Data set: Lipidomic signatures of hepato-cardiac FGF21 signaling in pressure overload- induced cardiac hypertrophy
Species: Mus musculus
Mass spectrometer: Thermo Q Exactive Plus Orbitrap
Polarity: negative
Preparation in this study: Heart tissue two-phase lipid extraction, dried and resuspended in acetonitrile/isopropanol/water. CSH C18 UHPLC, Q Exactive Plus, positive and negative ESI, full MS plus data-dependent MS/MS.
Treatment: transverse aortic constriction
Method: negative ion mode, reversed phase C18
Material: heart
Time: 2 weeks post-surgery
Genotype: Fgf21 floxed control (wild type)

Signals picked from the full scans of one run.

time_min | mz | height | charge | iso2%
8.85 | 595.0402 | 6.6e4 | - | -
8.86 | 926.4928 | 1.3e5 | - | -
8.86 | 481.0133 | 7.8e4 | - | -
8.87 | 836.5816 | 3.8e5 | 1 | -
8.87 | 892.5388 | 1.9e5 | - | -
8.87 | 928.4923 | 1.5e5 | - | -
8.87 | 245.0039 | 1.1e5 | - | -
8.87 | 397.0311 | 9.2e4 | - | -
8.87 | 339.0086 | 9.0e4 | - | -
8.87 | 212.9973 | 8.3e4 | - | -
8.87 | 301.0119 | 7.9e4 | - | -
8.87 | 267.0064 | 7.5e4 | - | -
8.87 | 537.0181 | 7.3e4 | - | -
8.87 | 205.0085 | 7.2e4 | - | -
8.88 | 1484.0971 | 1.4e5 | - | -
8.88 | 419.0331 | 1.2e5 | - | -
8.88 | 202.9929 | 9.6e4 | - | -
8.88 | 860.4546 | 9.5e4 | 1 | -
8.88 | 200.1184 | 9.4e4 | - | -
8.88 | 152.9956 | 7.8e4 | - | -
8.88 | 669.0389 | 7.5e4 | - | -
8.88 | 244.9852 | 7.3e4 | - | -
8.88 | 515.0518 | 6.7e4 | - | -
8.88 | 224.9958 | 6.7e4 | - | -
8.89 | 229.0089 | 1.0e5 | - | -
8.89 | 194.9234 | 8.0e4 | - | -
8.89 | 284.9970 | 7.9e4 | - | -
8.89 | 183.0064 | 7.3e4 | - | -
8.89 | 591.0475 | 6.8e4 | - | -
8.89 | 238.9945 | 6.7e4 | - | -
8.89 | 569.0244 | 6.6e4 | - | -
8.90 | 927.4911 | 2.6e5 | - | -
8.90 | 222.9994 | 1.1e5 | - | -
8.90 | 356.9997 | 9.0e4 | - | -
8.90 | 307.0024 | 7.9e4 | - | -
8.90 | 230.9875 | 6.9e4 | - | -
8.90 | 769.5356 | 6.7e4 | - | -
8.90 | 527.0155 | 6.6e4 | - | -
8.90 | 190.9928 | 6.6e4 | - | -
8.90 | 531.0270 | 6.5e4 | - | -
8.91 | 896.4604 | 1.4e5 | - | -
8.91 | 405.0175 | 1.2e5 | - | -
8.91 | 899.4636 | 9.6e4 | - | -
8.91 | 803.5650 | 8.6e4 | - | -
8.91 | 909.4587 | 7.2e4 | - | -
8.91 | 597.0557 | 6.7e4 | - | -
8.92 | 837.5495 | 7.8e4 | - | -
8.92 | 619.0417 | 6.9e4 | - | -
8.92 | 252.9905 | 6.5e4 | - | -
8.93 | 850.5981 | 1.7e5 | 1 | -
8.93 | 838.5976 | 9.1e4 | - | -
8.93 | 154.9913 | 7.3e4 | - | -
8.93 | 315.0279 | 7.1e4 | - | -
8.93 | 216.9923 | 6.6e4 | - | -
8.93 | 327.2336 | 6.5e4 | - | -
8.94 | 341.8579 | 8.4e4 | - | -
8.94 | 336.9934 | 7.2e4 | - | -
8.95 | 355.0204 | 1.8e5 | - | -
8.95 | 813.5852 | 7.5e4 | - | -
8.95 | 171.0188 | 6.6e4 | - | -
8.95 | 335.0141 | 6.5e4 | - | -
8.96 | 387.0270 | 1.1e5 | - | -
8.96 | 519.0271 | 9.7e4 | - | -
8.96 | 780.5478 | 9.5e4 | - | -
8.96 | 276.9917 | 9.1e4 | - | -
8.96 | 856.5991 | 8.9e4 | - | -
8.96 | 479.0340 | 7.9e4 | - | -
8.96 | 230.9880 | 6.5e4 | - | -
8.97 | 763.5123 | 7.9e4 | - | -
8.97 | 340.8601 | 6.9e4 | - | -
8.97 | 431.0330 | 6.6e4 | - | -
8.99 | 245.0041 | 8.0e4 | - | -
8.99 | 417.0177 | 7.5e4 | - | -
8.99 | 315.0078 | 7.4e4 | - | -
8.99 | 725.0441 | 7.3e4 | - | -
8.99 | 385.0117 | 7.2e4 | - | -
8.99 | 305.0035 | 6.7e4 | - | -
9.00 | 192.9279 | 1.6e5 | - | -
9.00 | 241.0102 | 1.3e5 | - | -
9.00 | 152.9956 | 1.2e5 | - | -
9.00 | 246.9998 | 1.0e5 | - | -
9.00 | 353.0246 | 9.4e4 | - | -
9.00 | 303.0074 | 6.8e4 | - | -
9.00 | 173.0020 | 6.8e4 | - | -
9.00 | 391.2267 | 6.6e4 | - | -
9.01 | 561.0371 | 9.4e4 | - | -
9.01 | 212.9970 | 9.2e4 | - | -
9.01 | 281.0057 | 7.0e4 | - | -
9.01 | 399.0269 | 6.5e4 | - | -
9.02 | 924.4765 | 1.0e5 | - | -
9.02 | 186.9978 | 9.9e4 | - | -
9.02 | 483.0457 | 7.6e4 | - | -
9.02 | 268.9857 | 7.0e4 | - | -
9.02 | 203.9401 | 6.8e4 | - | -
9.02 | 481.0130 | 6.7e4 | - | -
9.02 | 435.0080 | 6.5e4 | - | -
9.02 | 697.0499 | 6.5e4 | - | -
9.03 | 202.9388 | 1.1e5 | - | -
9.03 | 212.9973 | 1.0e5 | - | -
9.03 | 621.0381 | 8.2e4 | - | -
9.03 | 565.0489 | 7.6e4 | - | -
9.04 | 744.5348 | 1.3e5 | - | -
9.04 | 415.0217 | 1.1e5 | - | -
9.04 | 447.0277 | 1.0e5 | - | -
9.04 | 539.0349 | 7.6e4 | - | -
9.04 | 345.0184 | 7.2e4 | - | -
9.05 | 187.9772 | 1.4e5 | - | -
9.05 | 875.4729 | 1.4e5 | - | -
9.05 | 159.8926 | 1.3e5 | - | -
9.05 | 423.0083 | 8.1e4 | - | -
9.06 | 273.0169 | 1.4e5 | - | -
9.06 | 368.9999 | 8.3e4 | - | -
9.06 | 579.0282 | 7.7e4 | - | -
9.06 | 750.5657 | 7.1e4 | - | -
9.06 | 427.0213 | 6.9e4 | - | -
9.08 | 160.9726 | 1.5e5 | - | -
9.08 | 325.1848 | 9.8e4 | - | -
9.08 | 297.1628 | 8.9e4 | - | -
9.08 | 940.4715 | 8.5e4 | - | -
9.08 | 195.0065 | 7.3e4 | - | -
9.08 | 279.0064 | 6.9e4 | - | -
9.08 | 431.0158 | 6.6e4 | - | -
9.08 | 525.0559 | 6.5e4 | - | -
9.09 | 923.4749 | 2.0e5 | - | -
9.09 | 874.4710 | 1.5e5 | - | -
9.09 | 337.0299 | 1.3e5 | - | -
9.09 | 162.9976 | 1.1e5 | - | -
9.09 | 938.4706 | 9.1e4 | - | -
9.09 | 741.5940 | 8.8e4 | - | -
9.09 | 637.0500 | 7.5e4 | - | -
9.09 | 559.0217 | 7.1e4 | - | -
9.09 | 180.9724 | 6.6e4 | - | -
9.10 | 162.8922 | 2.2e5 | - | -
9.10 | 846.4448 | 1.9e5 | - | -
9.10 | 866.5933 | 1.4e5 | 1 | -
9.10 | 308.9982 | 9.3e4 | - | -
9.10 | 164.8943 | 9.3e4 | - | -
9.10 | 601.0310 | 9.0e4 | - | -
9.10 | 161.8928 | 8.3e4 | - | -
9.10 | 796.5465 | 8.3e4 | - | -
9.10 | 451.0027 | 8.2e4 | - | -
9.10 | 509.0243 | 7.3e4 | - | -
9.10 | 587.0149 | 7.3e4 | - | -
9.10 | 822.5697 | 6.9e4 | - | -
9.10 | 661.0689 | 6.5e4 | - | -
9.12 | 1458.0913 | 3.3e5 | - | -
9.12 | 204.9395 | 1.7e5 | - | -
9.12 | 160.8914 | 1.2e5 | - | -
9.12 | 955.5087 | 1.1e5 | - | -
9.12 | 487.0209 | 9.6e4 | - | -
9.12 | 824.5825 | 8.9e4 | - | -
9.12 | 206.9417 | 7.4e4 | - | -
9.12 | 922.4762 | 7.3e4 | - | -
9.12 | 859.5310 | 7.1e4 | - | -
9.12 | 653.0264 | 7.1e4 | - | -
9.12 | 473.0051 | 6.6e4 | - | -
9.13 | 847.4422 | 3.4e5 | - | -
9.13 | 918.5547 | 3.3e5 | 1 | 21
9.13 | 173.9250 | 2.4e5 | - | -
9.13 | 218.9880 | 1.4e5 | - | -
9.13 | 843.5953 | 1.3e5 | - | -
9.13 | 156.8936 | 1.3e5 | - | -
9.13 | 383.0156 | 1.1e5 | - | -
9.13 | 805.3230 | 9.1e4 | - | -
9.13 | 206.9719 | 9.0e4 | - | -
9.13 | 543.0467 | 7.5e4 | - | -
9.13 | 435.0275 | 6.6e4 | - | -
9.13 | 239.0143 | 6.5e4 | - | -
9.14 | 159.9775 | 1.7e5 | - | -
9.14 | 465.0182 | 1.3e5 | - | -
9.14 | 820.5784 | 1.1e5 | - | -
9.14 | 873.5681 | 1.0e5 | - | -
9.14 | 615.0461 | 8.5e4 | - | -
9.14 | 501.0364 | 8.2e4 | - | -
9.14 | 387.0092 | 6.5e4 | - | -
9.15 | 1459.0948 | 2.5e5 | 1 | 25
9.15 | 851.5642 | 1.8e5 | 1 | -
9.15 | 746.5622 | 1.1e5 | - | -
9.15 | 245.0041 | 1.1e5 | - | -
9.15 | 255.0261 | 8.1e4 | - | -
9.15 | 429.0372 | 7.2e4 | - | -
9.15 | 646.5097 | 6.7e4 | - | -
9.16 | 952.5079 | 2.5e5 | - | -
9.16 | 842.5926 | 2.0e5 | - | -
9.16 | 323.0138 | 1.4e5 | - | -
9.16 | 834.5673 | 1.1e5 | 1 | -
9.16 | 803.8282 | 7.9e4 | - | -
9.16 | 1236.0250 | 7.2e4 | - | -
9.16 | 633.0370 | 6.8e4 | - | -
9.17 | 821.5667 | 1.1e5 | - | -
9.17 | 639.0658 | 7.0e4 | - | -
9.17 | 745.5361 | 6.9e4 | - | -
9.17 | 413.0259 | 6.7e4 | - | -
9.17 | 305.0032 | 6.6e4 | - | -
9.18 | 828.6325 | 1.3e5 | - | -
9.18 | 209.0035 | 1.1e5 | - | -
9.18 | 158.8919 | 8.3e4 | - | -
9.18 | 336.9933 | 6.7e4 | - | -
9.19 | 401.0061 | 9.5e4 | - | -
9.19 | 198.9409 | 9.1e4 | - | -
9.19 | 657.0566 | 8.9e4 | - | -
9.19 | 741.5824 | 8.7e4 | - | -
9.19 | 665.0438 | 6.8e4 | - | -
9.21 | 200.9971 | 1.4e5 | - | -
9.21 | 287.0125 | 8.5e4 | - | -
9.21 | 369.0363 | 8.4e4 | - | -
9.21 | 455.0144 | 8.0e4 | - | -
9.21 | 449.0239 | 7.2e4 | - | -
9.21 | 908.4604 | 7.1e4 | - | -
9.22 | 872.5650 | 1.7e5 | - | -
9.22 | 572.4822 | 1.3e5 | - | -
9.22 | 265.0107 | 9.2e4 | - | -
9.22 | 212.9971 | 9.1e4 | - | -
9.22 | 192.9884 | 8.3e4 | - | -
9.22 | 262.9950 | 7.9e4 | - | -
9.23 | 850.5614 | 3.0e5 | - | -
9.23 | 827.6286 | 2.4e5 | - | -
9.23 | 599.5011 | 2.2e5 | 1 | -
9.23 | 1087.7400 | 2.0e5 | - | -
9.23 | 291.0075 | 1.4e5 | - | -
9.23 | 469.0297 | 1.1e5 | - | -
9.23 | 283.0013 | 1.0e5 | - | -
9.23 | 826.5618 | 9.2e4 | - | -
9.23 | 511.0401 | 9.2e4 | - | -
9.23 | 536.5053 | 9.1e4 | - | -
9.23 | 180.9907 | 8.7e4 | - | -
9.23 | 171.0188 | 8.1e4 | - | -
9.23 | 230.9881 | 8.0e4 | - | -
9.23 | 547.0583 | 7.0e4 | - | -
9.23 | 413.0058 | 6.5e4 | - | -
9.24 | 696.4885 | 3.0e5 | 1 | -
9.24 | 650.4982 | 2.6e5 | 1 | -
9.24 | 351.0091 | 1.5e5 | - | -
9.24 | 533.0424 | 1.0e5 | - | -
9.24 | 197.0022 | 8.7e4 | - | -
9.24 | 551.0336 | 8.0e4 | - | -
9.25 | 909.4590 | 1.9e5 | 1 | -
9.25 | 188.9971 | 1.5e5 | - | -
9.25 | 569.0242 | 1.1e5 | - | -
9.25 | 319.0026 | 1.1e5 | - | -
9.25 | 305.0233 | 9.4e4 | - | -
9.25 | 333.0186 | 9.2e4 | - | -
9.25 | 194.9877 | 8.8e4 | - | -
9.25 | 363.0095 | 8.2e4 | - | -
9.25 | 563.0331 | 7.9e4 | - | -
9.25 | 223.0193 | 7.8e4 | - | -
9.25 | 643.0406 | 7.2e4 | - | -
9.25 | 577.0491 | 6.9e4 | - | -
9.25 | 353.0051 | 6.6e4 | - | -
9.25 | 549.0186 | 6.6e4 | - | -
9.25 | 269.0056 | 6.4e4 | - | -
9.26 | 1088.7434 | 1.2e5 | - | -
9.26 | 864.6130 | 1.0e5 | - | -
9.26 | 451.0393 | 9.4e4 | - | -
9.26 | 541.0311 | 8.3e4 | - | -
9.26 | 485.0248 | 7.5e4 | - | -
9.26 | 545.0256 | 7.3e4 | - | -
9.26 | 298.9962 | 6.6e4 | - | -
9.27 | 220.8867 | 1.2e5 | - | -
9.27 | 341.0045 | 1.2e5 | - | -
9.27 | 773.5616 | 9.4e4 | - | -
9.27 | 185.0021 | 7.7e4 | - | -
9.27 | 300.9919 | 7.6e4 | - | -
9.28 | 445.0120 | 9.0e4 | - | -
9.28 | 206.9878 | 9.0e4 | - | -
9.28 | 873.4586 | 6.8e4 | - | -
9.28 | 453.0182 | 6.7e4 | - | -
9.28 | 461.0436 | 6.7e4 | - | -
9.29 | 212.9973 | 1.0e5 | - | -
9.29 | 754.5398 | 9.7e4 | 1 | -
9.29 | 611.0343 | 7.5e4 | - | -
9.30 | 860.4547 | 4.0e5 | 1 | 20
9.30 | 838.5967 | 1.7e5 | 1 | -
9.30 | 164.9957 | 6.9e4 | - | -
9.30 | 941.4740 | 6.9e4 | - | -
9.31 | 607.0226 | 7.5e4 | - | -
9.31 | 655.0418 | 7.3e4 | - | -
9.31 | 625.0499 | 7.0e4 | - | -
9.31 | 173.0020 | 6.9e4 | - | -
9.31 | 659.0352 | 6.6e4 | - | -
9.33 | 1003.5221 | 2.6e5 | 1 | 24
9.33 | 1002.5232 | 1.4e5 | - | -
9.33 | 922.5804 | 1.1e5 | - | -
9.33 | 505.0118 | 8.4e4 | - | -
9.34 | 824.4541 | 1.5e5 | - | -
9.34 | 862.5963 | 1.0e5 | - | -
9.34 | 513.0195 | 8.3e4 | - | -
9.34 | 235.0031 | 8.2e4 | - | -
9.34 | 503.0159 | 7.9e4 | - | -
9.35 | 833.6021 | 2.1e5 | - | -
9.35 | 216.9923 | 8.0e4 | - | -
9.35 | 427.0414 | 7.5e4 | - | -
9.35 | 433.0482 | 7.4e4 | - | -
9.35 | 653.0448 | 7.2e4 | - | -
9.35 | 268.9857 | 7.1e4 | - | -
9.35 | 543.0286 | 6.6e4 | - | -
9.36 | 968.5695 | 1.8e5 | 1 | -
9.36 | 529.0308 | 1.0e5 | - | -
9.36 | 215.0130 | 7.4e4 | - | -
9.36 | 435.0278 | 6.7e4 | - | -
9.36 | 249.0155 | 6.6e4 | - | -
9.37 | 509.0442 | 1.1e5 | - | -
9.37 | 825.4590 | 1.1e5 | - | -
9.37 | 933.4308 | 8.3e4 | - | -
9.38 | 795.5579 | 2.2e5 | - | -
9.38 | 864.5681 | 1.7e5 | - | -
9.38 | 844.5647 | 1.5e5 | 1 | -
9.38 | 617.0263 | 6.7e4 | - | -
9.38 | 331.0226 | 6.5e4 | - | -
9.39 | 787.5504 | 1.4e5 | - | -
9.39 | 445.0320 | 9.6e4 | - | -
9.39 | 791.2670 | 9.4e4 | - | -
9.40 | 463.0227 | 9.3e4 | - | -
9.40 | 395.0155 | 9.2e4 | - | -
9.41 | 888.5757 | 9.8e4 | - | -
9.41 | 569.0241 | 9.2e4 | - | -
9.41 | 249.0191 | 9.0e4 | - | -
9.41 | 204.9886 | 7.4e4 | - | -
9.41 | 649.0330 | 6.4e4 | - | -
9.42 | 908.5430 | 1.2e5 | - | -
9.42 | 363.0294 | 1.1e5 | - | -
9.42 | 180.9883 | 9.2e4 | - | -
9.42 | 299.0162 | 7.9e4 | - | -
9.42 | 266.9900 | 7.2e4 | - | -
9.42 | 641.0454 | 7.2e4 | - | -
9.42 | 483.0091 | 6.9e4 | - | -
9.43 | 863.5655 | 3.7e5 | - | -
9.43 | 804.5550 | 2.3e5 | - | -
9.43 | 605.0262 | 9.2e4 | - | -
9.43 | 399.0110 | 8.8e4 | - | -
9.43 | 621.0383 | 6.7e4 | - | -
9.44 | 839.5640 | 3.6e5 | 1 | -
9.44 | 934.4305 | 1.2e5 | - | -
9.44 | 317.0069 | 1.2e5 | - | -
9.44 | 419.2575 | 1.1e5 | - | -
9.44 | 417.0007 | 7.1e4 | - | -
9.44 | 427.0415 | 7.0e4 | - | -
9.44 | 190.9933 | 6.4e4 | - | -
9.47 | 495.0285 | 9.4e4 | - | -
9.48 | 413.0258 | 7.9e4 | - | -
9.49 | 862.5604 | 3.7e5 | - | -
9.49 | 938.4710 | 2.7e5 | - | -
9.49 | 367.0040 | 9.4e4 | - | -
9.49 | 431.0163 | 9.0e4 | - | -
9.49 | 192.9278 | 8.4e4 | - | -
9.50 | 527.0347 | 1.3e5 | - | -
9.50 | 790.8114 | 9.8e4 | - | -
9.50 | 511.0048 | 7.9e4 | - | -
9.51 | 231.9312 | 1.4e5 | - | -
9.51 | 381.0198 | 8.8e4 | - | -
9.52 | 936.4326 | 2.0e5 | - | -
9.53 | 858.5281 | 2.4e5 | - | -
9.53 | 834.5311 | 1.5e5 | - | -
9.54 | 834.5669 | 1.6e5 | - | -
9.55 | 792.2762 | 1.6e5 | - | -
9.57 | 789.8158 | 3.2e5 | - | -
9.57 | 889.4752 | 2.5e5 | - | -
9.57 | 463.2258 | 1.9e5 | - | -
9.59 | 791.2670 | 2.9e5 | - | -
9.60 | 791.2744 | 2.6e5 | - | -
9.62 | 197.7628 | 1.6e5 | - | -
9.62 | 773.5331 | 1.1e5 | - | -
9.62 | 327.2332 | 1.1e5 | - | -
9.64 | 889.5810 | 3.9e5 | 1 | -
9.64 | 419.2575 | 2.6e5 | - | -
9.65 | 846.5507 | 3.4e5 | 1 | -
9.65 | 698.5142 | 1.7e5 | - | -
9.65 | 391.2263 | 1.5e5 | - | -
9.65 | 258.9008 | 1.1e5 | - | -
9.66 | 447.0274 | 1.4e5 | - | -
9.67 | 779.5655 | 1.4e5 | - | -
9.67 | 541.0313 | 7.6e4 | - | -
9.68 | 916.4826 | 3.5e5 | 1 | -
9.68 | 876.4776 | 9.4e4 | - | -
9.70 | 700.5303 | 3.3e5 | - | -
9.70 | 745.7075 | 8.3e4 | - | -
9.70 | 249.0191 | 7.7e4 | - | -
9.71 | 751.5387 | 1.4e5 | - | -
9.71 | 746.7137 | 1.3e5 | 1 | -
9.71 | 547.0218 | 9.8e4 | - | -
9.71 | 611.0344 | 8.4e4 | - | -
9.71 | 453.0186 | 7.4e4 | - | -
9.71 | 317.0056 | 7.1e4 | - | -
9.73 | 848.4553 | 3.0e5 | 1 | -
9.73 | 906.6235 | 1.3e5 | 1 | -
9.73 | 218.9880 | 1.2e5 | - | -
9.73 | 875.4749 | 1.1e5 | - | -
9.73 | 212.9101 | 9.3e4 | - | -
9.73 | 222.8839 | 7.8e4 | - | -
9.73 | 267.0100 | 7.7e4 | - | -
9.73 | 413.0061 | 7.6e4 | - | -
9.73 | 557.0258 | 6.6e4 | - | -
9.74 | 365.0250 | 8.8e4 | - | -
9.74 | 212.9972 | 8.4e4 | - | -
9.74 | 367.0044 | 8.3e4 | - | -
9.74 | 431.0165 | 7.7e4 | - | -
9.74 | 445.0321 | 7.2e4 | - | -
9.74 | 449.0073 | 6.8e4 | - | -
9.74 | 415.0019 | 6.6e4 | - | -
9.74 | 693.0385 | 6.4e4 | - | -
